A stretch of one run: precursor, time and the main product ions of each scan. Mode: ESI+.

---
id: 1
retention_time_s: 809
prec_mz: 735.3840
mz_values: [735.3925, 643.1274, 495.3794, 568.2516, 59.0503, 615.4379, 718.5104, 404.3391, 467.8046, 700.5066, 251.1292, 422.1515, 175.1338, 349.2533, 382.2671, 444.1367, 241.1906, 467.1161]
intensity_values: [100, 6, 4, 2, 2, 2, 2, 2, 2, 1, 1, 1, 1, 1, 1, 1, 1, 1]

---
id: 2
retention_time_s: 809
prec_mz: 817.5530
mz_values: [528.3786, 155.1741, 327.2586, 800.5936, 249.2347, 712.9810, 281.0578, 327.2431, 523.4233, 787.4745, 799.4202, 717.4042, 760.4018, 328.2444, 342.3427, 401.1998, 416.1942, 574.4038]
intensity_values: [100, 73, 67, 64, 50, 45, 39, 32, 30, 30, 30, 29, 29, 27, 27, 27, 27, 27]

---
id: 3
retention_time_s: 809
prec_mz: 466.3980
mz_values: [210.1492, 128.0702, 182.1516, 128.0653, 128.0816, 211.1540, 193.1052, 109.0982, 110.0585, 111.0495, 228.1563, 151.1161, 182.1645, 248.9776, 247.1451, 420.2326, 294.1368, 110.0640]
intensity_values: [100, 35, 19, 16, 13, 9, 7, 7, 7, 6, 6, 5, 5, 5, 5, 5, 5, 5]

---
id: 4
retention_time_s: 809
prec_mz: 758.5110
mz_values: [758.5200, 139.1168, 633.4696, 543.6303, 723.6595, 696.9792, 679.4319, 260.2330, 720.5021, 541.2990, 385.2053, 660.3834, 281.0540, 323.2922, 447.3511, 474.0764, 651.3788, 99.0896]
intensity_values: [100, 5, 5, 3, 2, 2, 2, 2, 2, 2, 2, 2, 2, 2, 2, 2, 2, 1]

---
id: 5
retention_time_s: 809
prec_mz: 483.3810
mz_values: [442.3018, 443.3187, 385.2072, 425.1428, 177.1201, 157.1012, 300.2292, 227.2240, 137.1267, 255.2310, 316.1648, 134.0941, 179.1786, 442.2858]
intensity_values: [100, 63, 39, 39, 31, 28, 28, 27, 22, 21, 21, 20, 20, 20]

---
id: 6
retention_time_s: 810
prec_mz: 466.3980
mz_values: [210.1490, 128.0648, 111.0431, 128.0728, 169.1133, 386.2272, 182.1615, 100.0841, 100.0742, 134.1142, 449.2527, 299.1899, 211.1612, 420.4092, 123.0794, 234.2420, 182.1512, 235.0600]
intensity_values: [100, 25, 19, 14, 12, 11, 10, 10, 8, 8, 8, 7, 7, 7, 6, 6, 6, 6]

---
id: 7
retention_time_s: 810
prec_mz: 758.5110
mz_values: [758.5217, 633.4651, 415.0319, 584.8967, 681.4471, 287.2024, 269.2503, 584.3268, 724.5471, 743.3075, 558.0329, 429.0675, 269.1715, 281.0528, 494.2191, 578.2564, 672.4867, 740.4992]
intensity_values: [100, 8, 2, 2, 2, 2, 2, 2, 1, 1, 1, 1, 1, 1, 1, 1, 1, 1]

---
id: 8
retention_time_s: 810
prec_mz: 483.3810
mz_values: [442.3055, 438.4185, 133.0838, 131.0829, 440.2030, 283.1776, 327.2095, 394.1511, 146.0976, 344.1154, 443.3080, 404.3534, 162.0812, 366.2522, 69.0693, 443.3262, 311.3275, 331.3307]
intensity_values: [100, 66, 49, 43, 42, 41, 41, 41, 34, 31, 31, 30, 28, 28, 25, 25, 24, 24]

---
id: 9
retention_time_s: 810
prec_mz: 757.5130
mz_values: [757.5213, 633.4601, 695.6126, 676.5431, 545.2695, 81.0094, 117.0913, 487.7104, 594.2771]
intensity_values: [100, 2, 1, 1, 1, 1, 1, 1, 1]

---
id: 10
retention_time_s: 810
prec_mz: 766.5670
mz_values: [175.1364, 375.8945, 157.1087, 766.5638, 158.1250, 233.1724, 465.3830, 217.1790, 186.1228, 577.5266, 202.0853, 272.1826, 156.0962, 679.4709, 621.4205, 686.4543, 157.1180, 472.4677]
intensity_values: [100, 86, 79, 73, 59, 59, 59, 58, 54, 52, 48, 42, 41, 39, 38, 35, 34, 34]

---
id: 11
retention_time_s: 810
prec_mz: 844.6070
mz_values: [844.5963, 327.2531, 246.1591, 605.1620, 574.4389, 472.8883, 810.6232, 655.4373, 409.3582, 410.3637, 206.1546, 255.1591, 634.4979, 186.1187, 511.2443, 527.3478, 588.0572]
intensity_values: [100, 24, 24, 22, 21, 19, 19, 18, 17, 17, 16, 16, 16, 15, 15, 15, 15]

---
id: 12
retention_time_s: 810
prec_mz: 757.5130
mz_values: [750.3719, 98.1110, 633.4700, 644.9555, 370.3934, 117.0925]
intensity_values: [100, 93, 82, 62, 57, 51]

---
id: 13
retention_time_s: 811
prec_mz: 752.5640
mz_values: [227.2000, 228.2097, 117.0930, 108.0866, 175.1343, 228.1991, 115.0763, 173.0845, 59.0501]
intensity_values: [100, 13, 7, 7, 6, 6, 4, 4, 3]

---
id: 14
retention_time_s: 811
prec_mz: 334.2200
mz_values: [113.0604, 209.1257, 271.0694, 144.0794, 173.1278, 222.1492, 201.1020, 307.1156, 152.0502, 235.1149, 277.0891, 291.1541, 306.7267, 319.1422, 328.9478, 133.0962, 146.0997, 223.1434]
intensity_values: [100, 76, 76, 73, 70, 70, 67, 67, 61, 61, 61, 61, 61, 61, 58, 55, 55, 55]

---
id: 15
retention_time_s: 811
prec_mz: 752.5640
mz_values: [227.1998, 227.2138, 175.1323, 117.0885, 117.0973, 228.1969, 271.2395, 233.1772, 115.0760, 99.0796, 262.1948, 357.7698]
intensity_values: [100, 18, 13, 8, 6, 5, 5, 5, 4, 3, 3, 3]

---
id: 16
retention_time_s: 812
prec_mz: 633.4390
mz_values: [633.4478, 605.4061, 245.0373, 179.1472, 207.2092, 211.2572, 403.3868, 125.0964, 151.0818, 385.1956, 467.4144]
intensity_values: [100, 7, 6, 5, 4, 3, 3, 3, 3, 3, 3]

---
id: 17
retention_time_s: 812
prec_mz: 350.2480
mz_values: [350.2519, 95.0908, 238.1424, 251.1597, 335.2671, 254.1436, 292.1989, 164.0809, 221.1186, 237.1485, 252.1687]
intensity_values: [100, 94, 46, 46, 46, 44, 44, 33, 33, 33, 33]

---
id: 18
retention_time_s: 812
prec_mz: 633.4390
mz_values: [484.3904, 361.2448, 573.4832, 301.1829, 235.0420, 247.2127, 205.1293, 123.0676, 231.0232, 461.2779, 621.6025, 570.3915, 579.3839, 131.0708, 352.3123, 480.2974, 531.9244]
intensity_values: [100, 97, 94, 88, 77, 77, 65, 59, 59, 59, 59, 56, 56, 53, 53, 53, 53]

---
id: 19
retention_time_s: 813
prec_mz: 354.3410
mz_values: [103.0842, 88.0746, 97.0659, 108.0856, 144.1496, 146.0420, 326.1523, 133.0686, 190.0602, 214.2165, 102.0862, 195.1222, 102.0926, 285.1625, 190.0954, 251.1090, 268.1172, 213.1009]
intensity_values: [100, 96, 65, 63, 63, 53, 53, 47, 47, 47, 45, 45, 44, 43, 41, 41, 41, 39]

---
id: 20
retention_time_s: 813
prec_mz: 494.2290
mz_values: [450.2623, 224.9478, 451.2808, 224.9589, 451.2654, 476.4444, 494.2328]
intensity_values: [100, 41, 15, 10, 9, 3, 3]

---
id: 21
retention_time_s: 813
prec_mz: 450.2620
mz_values: [352.3205, 353.3255, 229.1244, 409.3633, 252.1317, 270.3128, 100.0431, 373.3944]
intensity_values: [100, 26, 9, 8, 6, 5, 4, 4]

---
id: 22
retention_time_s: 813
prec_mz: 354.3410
mz_values: [105.0790, 149.1027, 103.0712, 154.1331, 99.0426, 123.1206, 163.1289, 205.0835, 268.2038, 260.1995, 100.1095, 102.0944, 234.2277, 88.0808, 73.0468, 95.0845, 192.1044, 269.1702]
intensity_values: [100, 55, 43, 40, 39, 39, 39, 37, 36, 31, 29, 29, 29, 28, 27, 27, 27, 27]

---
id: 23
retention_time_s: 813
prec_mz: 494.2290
mz_values: [450.2658, 451.2710, 224.9432, 325.2857, 224.1263, 422.3488, 133.0896, 227.1483, 196.1437]
intensity_values: [100, 35, 32, 5, 4, 3, 3, 3, 3]

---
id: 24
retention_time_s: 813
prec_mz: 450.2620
mz_values: [352.3204, 450.2610, 353.3229, 270.3179, 353.3376, 368.3245, 405.2076, 142.0866]
intensity_values: [100, 19, 17, 12, 7, 4, 4, 3]

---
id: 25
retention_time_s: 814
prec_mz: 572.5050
mz_values: [554.5164, 282.2795, 300.2948, 264.2693, 536.5148, 555.5142, 265.2609, 283.2777, 272.2617, 283.2904, 555.5376, 506.4967, 314.2754, 301.3027, 282.3003, 344.2833, 518.4832, 537.5276]
intensity_values: [100, 62, 24, 23, 16, 14, 13, 11, 8, 7, 6, 5, 5, 5, 4, 4, 4, 4]

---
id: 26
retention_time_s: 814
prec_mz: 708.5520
mz_values: [227.2022, 228.2024, 228.2181, 708.5452, 608.3821, 664.4710, 214.1405]
intensity_values: [100, 11, 5, 4, 3, 3, 3]

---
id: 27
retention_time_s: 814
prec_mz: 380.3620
mz_values: [298.3089, 298.3229, 299.3260, 299.3112, 256.2784, 286.0933, 332.8033, 333.1713, 185.1292, 281.1917]
intensity_values: [100, 43, 21, 10, 6, 5, 4, 4, 3, 3]

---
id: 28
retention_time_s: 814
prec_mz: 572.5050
mz_values: [554.5167, 282.2820, 555.5245, 300.2914, 264.2673, 536.5051, 265.2562, 272.2575, 537.5182, 264.2776, 252.2708, 555.4992, 318.3115, 314.2733, 283.2721, 265.2694]
intensity_values: [100, 60, 30, 24, 18, 11, 8, 8, 8, 7, 7, 6, 6, 5, 4, 3]

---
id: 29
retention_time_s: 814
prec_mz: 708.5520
mz_values: [227.1992, 610.5452, 607.3849, 680.5556, 242.0782, 227.2586, 228.2019, 662.4350, 197.1341, 562.6229, 114.9514, 116.0579, 157.1053, 250.1942, 359.2848, 664.4428, 680.0750, 331.1969]
intensity_values: [100, 19, 7, 5, 5, 5, 4, 4, 4, 4, 4, 4, 4, 4, 4, 4, 4, 3]

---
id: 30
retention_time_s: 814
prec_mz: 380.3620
mz_values: [298.3117, 299.3192, 177.1672, 353.1777, 363.2968, 143.0811, 238.1274, 241.1655, 186.1772, 235.0578, 189.1239, 323.1968, 105.0686, 159.9989, 219.1435, 239.0559, 299.2918, 121.1021]
intensity_values: [100, 12, 7, 5, 5, 5, 5, 4, 4, 4, 4, 4, 4, 4, 4, 4, 4, 3]

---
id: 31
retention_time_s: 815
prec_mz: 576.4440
mz_values: [105.0015, 345.2076, 273.1918, 97.1041, 291.2021, 531.4080, 107.0190, 274.2134, 123.0096, 498.2329, 532.4075, 71.0912, 85.1048, 233.1805, 173.1519, 117.0932, 106.0029, 576.4440]
intensity_values: [100, 67, 35, 23, 19, 18, 16, 14, 12, 12, 11, 10, 10, 9, 8, 8, 8, 7]

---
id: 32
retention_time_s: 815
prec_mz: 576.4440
mz_values: [105.0022, 345.2183, 123.0116, 531.4154, 345.1983, 531.3895, 111.1179, 532.4119, 273.2043, 123.0183, 273.1943, 291.2196, 169.1986, 113.1369, 255.1761, 291.1987, 109.1098, 195.1288]
intensity_values: [100, 31, 19, 14, 13, 11, 11, 10, 7, 7, 6, 6, 6, 6, 5, 5, 4, 4]

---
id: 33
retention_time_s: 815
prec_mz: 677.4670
mz_values: [309.2188, 255.1688, 605.4561, 329.2258, 659.4733, 241.2015, 397.3259, 386.2925, 635.3495, 100.1195, 597.3829, 294.1239, 539.4382, 614.4571, 125.0918, 59.0524, 119.0871, 336.2076]
intensity_values: [100, 98, 98, 58, 58, 45, 45, 44, 44, 40, 40, 36, 36, 36, 35, 33, 33, 33]

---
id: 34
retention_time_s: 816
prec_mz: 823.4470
mz_values: [823.4490, 437.3420, 592.5411, 536.3617, 597.4979, 349.2480, 448.8391, 722.2526, 784.5190, 697.3872, 648.6468, 494.2608, 331.2477, 412.0718, 690.5170, 808.5165, 163.0569, 396.2116]
intensity_values: [100, 3, 2, 2, 2, 1, 1, 1, 1, 1, 1, 1, 1, 1, 1, 1, 1, 1]

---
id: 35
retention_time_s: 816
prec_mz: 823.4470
mz_values: [823.4512, 617.2356, 771.6099, 166.1327, 524.4273, 805.6088, 187.1002, 602.4496, 205.1248, 175.1316, 279.2539, 336.2799, 438.3369, 559.2306, 649.9879, 703.5197, 308.2946, 558.8602]
intensity_values: [100, 5, 3, 2, 2, 1, 1, 1, 1, 1, 1, 1, 1, 1, 1, 1, 1, 1]

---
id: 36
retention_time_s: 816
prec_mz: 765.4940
mz_values: [765.4988, 564.3480, 175.1338, 115.0770, 335.2704, 101.0964, 233.1781, 525.4231, 748.2158, 99.0835, 108.0896, 510.2278, 717.3640, 166.1121, 468.2953, 726.3038, 284.8743, 397.2402]
intensity_values: [100, 15, 11, 9, 9, 8, 5, 5, 5, 5, 5, 5, 5, 4, 4, 4, 4, 4]

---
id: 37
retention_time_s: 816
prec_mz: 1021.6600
mz_values: [1021.6686, 817.0773, 895.5986, 905.1218, 831.5706, 567.1690, 986.6907, 787.5454, 386.2876, 349.2685, 947.6130, 589.1705, 632.3148, 652.2566, 1005.7358, 523.8329, 936.7484, 1003.2310]
intensity_values: [100, 6, 6, 6, 5, 5, 4, 4, 4, 4, 3, 3, 3, 3, 3, 3, 3, 3]

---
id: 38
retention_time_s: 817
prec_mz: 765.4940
mz_values: [765.4990, 117.0971, 204.1541, 357.7640, 683.9770, 117.0837, 421.2536, 559.4260, 59.0607, 649.7903, 280.1617, 719.4785, 101.0933, 175.1365, 323.1429, 455.3222, 524.3842, 724.3311]
intensity_values: [100, 10, 8, 4, 4, 4, 4, 4, 4, 4, 3, 3, 3, 3, 3, 3, 3, 3]

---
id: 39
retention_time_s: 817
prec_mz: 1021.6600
mz_values: [622.8308, 980.9599, 522.5984, 961.6685, 724.5753, 647.9902, 589.2404]
intensity_values: [100, 77, 58, 58, 56, 47, 44]

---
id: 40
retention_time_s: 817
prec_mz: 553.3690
mz_values: [313.1794, 314.1827, 263.1949, 553.3636, 262.2654, 405.1682, 100.1158, 369.9030]
intensity_values: [100, 17, 11, 8, 7, 5, 4, 4]

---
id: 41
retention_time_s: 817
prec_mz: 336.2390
mz_values: [265.1839, 240.1760, 69.0696, 280.1984, 242.1605, 264.1338, 277.2285, 105.0703, 292.1971, 109.0674, 182.1593, 214.1146, 309.1752, 208.1157, 209.1116, 281.1471, 294.2257, 107.0602]
intensity_values: [100, 84, 81, 72, 56, 56, 56, 51, 49, 47, 47, 47, 47, 44, 44, 44, 44, 42]

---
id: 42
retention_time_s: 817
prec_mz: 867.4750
mz_values: [867.4738, 850.4760, 743.5161, 508.3297, 850.6626, 127.0734, 493.2758, 269.6981, 405.2861, 578.5120, 841.4848, 859.7188, 594.5464, 632.1652, 650.7784]
intensity_values: [100, 3, 3, 3, 3, 2, 2, 2, 2, 2, 2, 2, 2, 2, 2]

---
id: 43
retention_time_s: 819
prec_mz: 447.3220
mz_values: [149.0243, 150.0266, 404.3475, 402.3345, 217.1978, 135.1187, 167.0312, 100.9680, 271.0724, 258.1295, 169.0544, 181.0830, 70.0626, 71.0861, 72.0832, 97.0647, 121.0313, 290.0936]
intensity_values: [100, 11, 10, 7, 7, 6, 6, 6, 6, 5, 5, 5, 5, 5, 5, 5, 5, 5]

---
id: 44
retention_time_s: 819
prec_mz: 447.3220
mz_values: [149.0307, 149.0202, 355.3492, 150.0264, 149.1378, 312.2371, 175.1456, 177.0843, 366.2103, 152.0620, 278.1531, 347.1814, 116.0602, 167.0334, 176.0770, 190.1627, 370.2436, 123.1178]
intensity_values: [100, 23, 15, 13, 12, 9, 8, 7, 7, 6, 6, 6, 6, 6, 6, 6, 6, 5]

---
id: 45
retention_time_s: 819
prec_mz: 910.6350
mz_values: [910.6239, 387.2921, 415.3108, 300.2658, 397.3030, 517.2294, 343.2829, 398.3099, 415.3238, 432.1030, 852.6428, 495.5333, 744.4676, 819.4949, 145.0532, 344.2186, 387.2643, 539.3879]
intensity_values: [100, 24, 15, 12, 10, 10, 10, 10, 9, 9, 9, 8, 8, 8, 8, 7, 7, 7]

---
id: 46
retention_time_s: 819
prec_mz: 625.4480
mz_values: [179.1913, 542.9630, 563.5016, 267.1174, 216.1617, 607.4193, 309.1906, 424.2655, 281.2814, 369.3028, 245.2258, 100.0748, 89.0591, 296.2143, 580.4764, 598.3580, 274.1607, 104.1035]
intensity_values: [100, 65, 60, 56, 51, 40, 38, 38, 35, 35, 34, 32, 31, 31, 31, 30, 29, 27]

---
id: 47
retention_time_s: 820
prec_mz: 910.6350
mz_values: [415.3198, 415.3078, 398.3148, 401.2917, 777.3653, 698.2275, 809.5711, 127.0392, 397.2996, 58.0734, 698.7257, 837.3615, 892.6989, 388.2848, 117.0986, 204.1521, 97.0281, 253.2503]
intensity_values: [100, 80, 72, 38, 26, 23, 22, 19, 19, 19, 19, 19, 19, 16, 16, 16, 14, 14]

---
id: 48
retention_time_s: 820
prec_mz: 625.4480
mz_values: [510.3998, 298.2701, 81.0696, 299.2790, 281.2625, 280.2553, 280.2735, 380.2616, 459.2056, 563.5280, 607.0288, 264.1541, 371.2253, 544.9513, 173.1212, 520.1733, 613.8683]
intensity_values: [100, 68, 55, 46, 45, 43, 43, 43, 43, 38, 38, 36, 36, 36, 32, 32, 32]

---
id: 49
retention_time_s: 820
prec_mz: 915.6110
mz_values: [915.6062, 303.1660, 544.3528, 305.2574, 749.9913, 875.7383, 597.4523, 679.4520]
intensity_values: [100, 7, 6, 3, 3, 3, 3, 3]

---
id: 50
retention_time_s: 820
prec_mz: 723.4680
mz_values: [723.4594, 193.1342, 706.5593, 677.4235, 124.1185, 415.0444, 399.2554, 221.0965, 341.0165, 546.3046, 625.3729, 552.4124, 705.4028, 243.1042, 719.6801, 254.1920, 232.8387, 415.0256]
intensity_values: [100, 21, 15, 14, 13, 11, 10, 10, 10, 10, 9, 9, 9, 8, 8, 8, 7, 7]

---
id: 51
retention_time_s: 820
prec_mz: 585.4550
mz_values: [89.0604, 60.0564, 413.2867, 282.2509, 133.0929, 360.3156, 437.9841, 115.1092, 177.1078, 372.2242, 417.9060, 433.1703, 569.4578, 568.4280, 175.0974]
intensity_values: [100, 89, 65, 57, 54, 54, 52, 50, 48, 43, 43, 43, 43, 41, 39]

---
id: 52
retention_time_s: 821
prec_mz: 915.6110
mz_values: [915.6047, 541.3450, 533.4932, 816.7317, 469.3205, 757.4995]
intensity_values: [100, 7, 6, 4, 3, 3]

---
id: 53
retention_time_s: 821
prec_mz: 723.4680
mz_values: [723.4765, 634.4730, 147.0652, 415.0388, 682.9861, 366.2667, 100.1149, 249.1569, 159.1346, 175.0243, 603.3845, 710.9882, 89.0614, 663.4434, 299.2785, 281.0482, 420.2157, 497.4225]
intensity_values: [100, 6, 5, 4, 4, 4, 3, 3, 2, 2, 2, 2, 2, 2, 2, 2, 2, 2]

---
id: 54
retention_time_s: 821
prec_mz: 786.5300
mz_values: [786.5371, 215.1493, 623.4362, 597.4646, 153.0940, 654.6447, 255.1874, 245.1566, 498.4904, 541.2148, 688.6667, 745.8448, 118.0948, 664.0071, 554.3770, 583.5637, 619.8333, 744.3808]
intensity_values: [100, 3, 2, 2, 1, 1, 1, 1, 1, 1, 1, 1, 1, 1, 1, 1, 1, 1]

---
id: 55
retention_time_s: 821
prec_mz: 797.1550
mz_values: [797.1555, 477.3766, 233.1726, 244.1664, 678.2930, 153.1186, 157.1264, 770.4619, 715.9648, 717.1619, 735.6703, 495.4061, 503.2240, 519.3835, 117.0874, 311.3418, 505.3266, 635.4709]
intensity_values: [100, 19, 14, 11, 10, 9, 9, 8, 7, 7, 7, 6, 6, 6, 6, 6, 6, 6]

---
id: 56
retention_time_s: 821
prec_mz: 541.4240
mz_values: [133.0852, 525.3527, 506.4825, 228.0454, 385.2558, 395.2210, 456.2728]
intensity_values: [100, 48, 44, 43, 40, 40, 38]

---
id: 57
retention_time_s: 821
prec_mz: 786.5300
mz_values: [786.5367, 206.1401, 594.9483, 721.8891, 630.7477, 505.4296, 662.9421, 701.4007, 629.3942, 679.9601, 761.4219, 383.2044, 393.3718, 758.4196, 772.1620]
intensity_values: [100, 1, 1, 1, 1, 1, 1, 1, 1, 1, 1, 1, 1, 1, 1]

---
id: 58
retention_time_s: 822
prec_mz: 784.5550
mz_values: [186.1289, 389.2484, 175.1375, 157.0993, 273.2001, 503.5396, 215.1423, 235.1619, 534.9457, 390.2707, 228.2038, 292.2214, 784.5563, 69.0757, 541.1024, 186.1230, 177.1178, 718.6855]
intensity_values: [100, 98, 96, 87, 64, 60, 56, 40, 39, 37, 36, 36, 36, 34, 34, 32, 31, 31]

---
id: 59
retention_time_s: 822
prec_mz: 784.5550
mz_values: [215.1462, 273.1932, 186.1328, 186.1241, 233.1764, 117.0859, 175.1273, 157.1047, 233.1680, 115.0791, 244.1710, 157.1192, 332.2448, 704.8986, 215.1361, 269.7843, 193.1496, 675.3901]
intensity_values: [100, 99, 98, 86, 61, 58, 58, 57, 45, 44, 43, 38, 37, 36, 31, 27, 27, 26]

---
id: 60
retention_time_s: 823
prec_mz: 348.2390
mz_values: [249.0301, 148.1317, 222.1160, 152.1086, 221.1161, 266.1869, 303.2459, 81.0722, 263.1737, 157.1004, 185.1306, 268.1876, 249.1558, 343.0263]
intensity_values: [100, 68, 66, 59, 55, 52, 52, 45, 45, 43, 43, 43, 41, 41]

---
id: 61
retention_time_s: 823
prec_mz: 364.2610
mz_values: [187.7898, 221.1159, 347.2630, 81.0640, 136.1251, 197.1917, 324.9792, 189.0598, 249.1095, 100.0774, 131.0831, 307.0891]
intensity_values: [100, 90, 57, 41, 39, 39, 39, 37, 37, 35, 35, 35]

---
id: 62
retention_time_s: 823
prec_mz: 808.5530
mz_values: [446.2108, 360.3020, 194.1874, 773.5386, 119.0854, 711.5650, 130.0832, 801.0497, 780.2839, 626.9844, 697.2213, 175.1353, 371.1018, 575.3970, 587.3253, 623.5240, 790.5811]
intensity_values: [100, 63, 56, 56, 53, 51, 49, 49, 47, 44, 44, 42, 42, 42, 42, 42, 42]

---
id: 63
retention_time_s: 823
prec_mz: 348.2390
mz_values: [82.9925, 237.1331, 251.0523, 135.1068, 86.0583, 148.0713, 207.1012, 261.0873, 261.1226]
intensity_values: [100, 52, 44, 40, 37, 37, 30, 29, 29]

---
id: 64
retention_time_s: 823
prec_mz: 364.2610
mz_values: [195.1270, 364.2632, 277.1917, 121.1021, 213.1214, 122.0712, 123.1110, 223.0966, 271.0550, 324.3318, 219.1461, 293.1731, 324.9887, 293.1579]
intensity_values: [100, 93, 76, 73, 63, 56, 51, 49, 49, 49, 46, 46, 46, 44]

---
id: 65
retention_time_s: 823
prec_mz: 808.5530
mz_values: [808.5446, 117.1034, 267.2432, 354.1692, 93.0694, 426.3396, 658.4654, 641.3227, 550.4449, 763.5811, 425.3241, 100.1128]
intensity_values: [100, 8, 8, 8, 6, 6, 6, 6, 5, 5, 5, 5]

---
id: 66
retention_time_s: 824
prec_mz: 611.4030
mz_values: [611.4073, 499.2570, 236.8336, 409.0418, 426.1403, 563.3895, 115.0826, 185.1302, 117.0950, 221.0853, 131.0670, 308.6912, 482.1945, 176.1360, 155.1163, 259.0874, 249.2458, 600.6525]
intensity_values: [100, 14, 8, 8, 7, 7, 6, 6, 6, 6, 6, 5, 5, 5, 5, 5, 4, 4]

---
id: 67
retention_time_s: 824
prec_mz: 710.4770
mz_values: [647.4185, 665.4484, 648.4352, 665.4254, 591.3727, 591.3518, 609.3828, 609.3563, 710.4760, 666.4455, 535.2857, 592.3624, 616.3436, 117.0974, 666.0109, 457.1068, 340.9970, 553.3312]
intensity_values: [100, 52, 51, 26, 23, 22, 22, 19, 18, 16, 14, 13, 11, 10, 10, 8, 7, 7]

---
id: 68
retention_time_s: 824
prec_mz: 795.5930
mz_values: [494.2688, 733.6287, 175.1290, 660.6715, 465.3318, 186.1193, 343.0700, 737.4619, 291.2078, 367.2115, 609.3802, 175.1375, 407.3882, 423.2949, 475.3031, 467.4017, 561.3769, 587.4821]
intensity_values: [100, 39, 37, 37, 34, 33, 31, 31, 30, 30, 30, 29, 29, 29, 29, 27, 27, 27]

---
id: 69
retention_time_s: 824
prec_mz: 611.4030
mz_values: [499.2352, 369.2253, 373.3017, 175.1244, 555.3030, 197.1342, 222.0893, 434.4594, 603.5478, 609.3889, 231.1611, 297.0757, 500.2343, 528.9610, 571.3177]
intensity_values: [100, 95, 63, 59, 59, 49, 49, 49, 49, 49, 46, 44, 44, 44, 44]

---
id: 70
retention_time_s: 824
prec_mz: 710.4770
mz_values: [647.4200, 665.4384, 591.3627, 648.4274, 666.4481, 553.3138, 554.3147, 610.3646, 609.3843, 710.4736, 666.4257, 665.4086, 592.3499, 609.3635, 393.2499, 553.1213, 591.3915, 628.2724]
intensity_values: [100, 44, 38, 30, 23, 20, 13, 13, 12, 11, 8, 8, 7, 6, 6, 5, 5, 5]

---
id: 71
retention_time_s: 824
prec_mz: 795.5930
mz_values: [397.1815, 425.3151, 233.1741, 459.2901, 484.3704, 176.1362, 777.6142, 364.3260, 509.4565, 604.4631, 734.5626, 117.0844, 133.0542, 465.3296, 485.4565, 270.7021, 454.2900, 487.3320]
intensity_values: [100, 82, 60, 44, 44, 42, 42, 32, 32, 32, 32, 31, 31, 31, 31, 29, 29, 29]

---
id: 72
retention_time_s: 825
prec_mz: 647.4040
mz_values: [535.2991, 591.3648, 547.8696, 443.3222, 407.2784, 606.9701, 592.3566, 370.2198, 284.2701, 506.3951, 527.5346, 579.7740, 505.2732, 403.2012, 479.2400, 592.3372, 432.3232, 285.2115]
intensity_values: [100, 79, 72, 38, 34, 27, 26, 25, 23, 23, 23, 23, 20, 19, 19, 19, 18, 17]

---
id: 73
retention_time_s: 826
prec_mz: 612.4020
mz_values: [221.1181, 349.1920, 371.2243, 175.1384, 567.2999, 513.4229, 458.0414, 474.3796, 513.9528, 409.7696, 591.3833, 133.0837, 234.1477, 415.2555, 580.7741, 196.1296, 466.3011, 123.1140]
intensity_values: [100, 89, 89, 81, 73, 70, 65, 62, 59, 57, 57, 54, 54, 54, 54, 51, 51, 49]

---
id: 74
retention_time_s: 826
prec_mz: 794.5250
mz_values: [794.5277, 300.0941, 159.1500, 665.5327, 412.2794, 299.7232, 262.1909, 720.2103, 388.3358, 133.0854, 202.1242, 763.3713, 393.1268, 508.3109, 641.4841, 536.4299, 425.3283, 578.8053]
intensity_values: [100, 13, 6, 5, 5, 5, 4, 4, 4, 4, 4, 3, 3, 3, 3, 3, 3, 3]

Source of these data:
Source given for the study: cover crops
Preparation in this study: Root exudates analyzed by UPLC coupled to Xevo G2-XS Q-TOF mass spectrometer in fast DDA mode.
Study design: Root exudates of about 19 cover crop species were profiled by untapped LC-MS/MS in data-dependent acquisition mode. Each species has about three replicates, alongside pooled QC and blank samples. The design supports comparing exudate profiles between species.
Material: root exudate
Title: CoverCrop RootExudates LCMS/MS DDA
